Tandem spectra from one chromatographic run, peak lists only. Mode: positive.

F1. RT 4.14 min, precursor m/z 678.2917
(147.0917 100)
(359.1002 19)
(456.7250 4)
(678.2906 48)

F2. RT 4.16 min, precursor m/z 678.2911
(147.0916 100)
(359.1008 18)
(678.2905 42)

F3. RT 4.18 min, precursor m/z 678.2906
(147.0914 100)
(359.0998 20)
(456.7267 4)
(678.2902 41)

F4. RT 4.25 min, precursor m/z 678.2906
(147.0917 100)
(148.0947 12)
(341.0894 3)
(359.1004 35)
(456.7248 10)
(678.2904 58)

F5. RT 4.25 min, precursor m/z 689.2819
(234.9980 50)
(467.7152 6)
(510.2370 15)
(573.7205 29)
(678.2911 5)
(689.2828 100)

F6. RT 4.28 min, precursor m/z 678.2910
(147.0918 100)
(148.0949 11)
(359.1007 36)
(456.7255 12)
(678.2911 60)

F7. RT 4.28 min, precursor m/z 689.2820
(234.9982 47)
(467.7171 5)
(510.2338 12)
(573.7181 28)
(689.2819 100)

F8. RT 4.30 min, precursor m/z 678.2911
(147.0915 100)
(148.0947 11)
(359.0999 32)
(456.7247 10)
(678.2905 51)

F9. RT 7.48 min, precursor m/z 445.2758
(89.0594 4)
(133.0643 15)
(149.0233 16)
(445.2771 100)

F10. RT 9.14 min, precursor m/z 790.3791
(105.0698 93)
(121.0649 38)
(129.0544 11)
(267.1225 13)
(387.1803 57)
(404.2063 23)
(409.1617 100)

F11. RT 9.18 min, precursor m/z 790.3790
(69.0333 3)
(105.0697 100)
(121.0646 43)
(147.0652 11)
(267.1233 13)
(387.1795 48)
(404.2060 18)
(409.1618 89)

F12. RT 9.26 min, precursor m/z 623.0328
(289.9437 19)
(393.9709 28)
(455.9857 32)
(540.0071 76)
(623.0330 100)

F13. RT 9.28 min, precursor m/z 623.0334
(125.9908 16)
(331.9538 27)
(393.9711 38)
(415.9722 23)
(540.0066 68)
(623.0306 100)

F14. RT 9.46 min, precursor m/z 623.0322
(331.9536 27)
(393.9700 44)
(540.0055 92)
(623.0312 100)

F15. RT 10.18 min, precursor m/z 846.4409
(119.0853 100)
(135.0803 34)
(147.0647 5)
(233.0757 7)
(281.1383 11)
(300.1117 5)
(415.2109 54)
(432.2374 24)
(437.1931 96)
(641.2845 3)

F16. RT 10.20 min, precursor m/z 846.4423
(119.0853 91)
(135.0803 32)
(147.0648 6)
(281.1383 10)
(300.1119 8)
(415.2111 51)
(432.2374 24)
(437.1931 100)
(641.2863 4)

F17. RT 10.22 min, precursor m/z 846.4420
(119.0853 99)
(135.0801 36)
(147.0650 6)
(281.1382 12)
(300.1125 6)
(415.2107 53)
(432.2372 24)
(437.1926 100)
(641.2837 4)

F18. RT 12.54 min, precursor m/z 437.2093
(149.0228 5)
(177.0018 8)
(195.0131 20)
(204.0180 10)
(204.9799 14)
(222.9914 12)
(261.0429 27)
(270.1018 9)
(279.0537 25)
(298.1325 25)
(307.1378 56)
(316.1426 6)
(437.2078 100)

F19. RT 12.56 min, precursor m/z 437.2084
(113.0275 4)
(149.0228 9)
(195.0132 25)
(204.9810 20)
(222.9922 16)
(235.0654 11)
(251.0754 10)
(261.0431 28)
(270.1012 7)
(279.0549 25)
(297.0652 32)
(298.1323 32)
(307.1385 65)
(315.0764 6)
(353.1269 7)
(437.2087 100)

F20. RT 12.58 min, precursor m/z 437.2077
(113.0272 4)
(149.0231 9)
(177.0021 10)
(195.0130 25)
(204.0185 14)
(204.9807 16)
(222.9908 16)
(235.0643 14)
(251.0758 8)
(261.0436 33)
(270.1017 8)
(279.0537 23)
(297.0647 32)
(298.1324 24)
(307.1380 64)
(353.1279 7)
(437.2076 100)

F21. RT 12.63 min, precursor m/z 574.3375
(149.0231 100)
(195.0127 13)
(205.0860 40)
(223.0437 4)
(261.0440 9)
(279.1593 49)
(297.0645 9)
(301.1414 22)
(335.1170 4)
(353.1293 4)
(409.1901 4)
(437.2079 61)

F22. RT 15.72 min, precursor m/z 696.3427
(147.1170 6)
(239.0485 4)
(337.0240 23)
(393.0869 32)
(469.1184 4)
(525.1807 22)
(581.2431 43)
(637.3041 100)
(659.2867 16)

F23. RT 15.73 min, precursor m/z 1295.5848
(637.3047 9)
(659.2866 100)
(660.2899 32)
(975.4570 3)
(977.9359 14)
(1293.6006 6)
(1295.5828 59)

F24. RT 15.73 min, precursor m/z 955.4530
(581.2426 28)
(637.3045 100)

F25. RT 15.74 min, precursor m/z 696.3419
(147.1168 10)
(239.0473 6)
(337.0239 36)
(393.0870 48)
(469.1190 7)
(525.1816 34)
(581.2434 58)
(637.3057 100)
(659.2877 12)

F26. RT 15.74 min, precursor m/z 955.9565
(581.2434 29)
(637.3058 100)

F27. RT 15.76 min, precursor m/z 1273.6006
(581.2430 17)
(637.3057 100)
(638.3093 39)
(639.3120 8)
(1273.6018 29)

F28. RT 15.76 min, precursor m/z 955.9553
(581.2426 30)
(637.3046 100)

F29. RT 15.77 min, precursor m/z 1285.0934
(581.2432 10)
(637.3053 100)
(659.2863 63)
(966.9447 13)
(1273.6019 49)
(1285.0941 20)

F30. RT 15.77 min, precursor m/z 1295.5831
(637.3038 9)
(659.2867 100)
(660.2899 35)
(977.9372 15)
(1293.6036 6)
(1295.5846 51)

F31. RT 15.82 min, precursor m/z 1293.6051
(637.3058 16)
(659.2874 100)
(660.2908 30)
(974.9603 3)
(977.4370 19)
(1293.6097 6)

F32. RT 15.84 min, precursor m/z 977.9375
(637.3053 12)
(654.3309 4)
(659.2866 100)
(660.2910 39)
(975.4590 7)
(977.9385 94)

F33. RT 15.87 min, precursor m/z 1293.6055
(637.3057 11)
(659.2869 100)
(660.2898 29)
(977.9365 21)
(1293.6042 5)

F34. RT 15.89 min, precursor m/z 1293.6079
(637.3043 11)
(659.2870 100)
(660.2900 30)
(977.4351 21)
(1293.6091 4)

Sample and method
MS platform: impact II
Run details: run type: blank
Project: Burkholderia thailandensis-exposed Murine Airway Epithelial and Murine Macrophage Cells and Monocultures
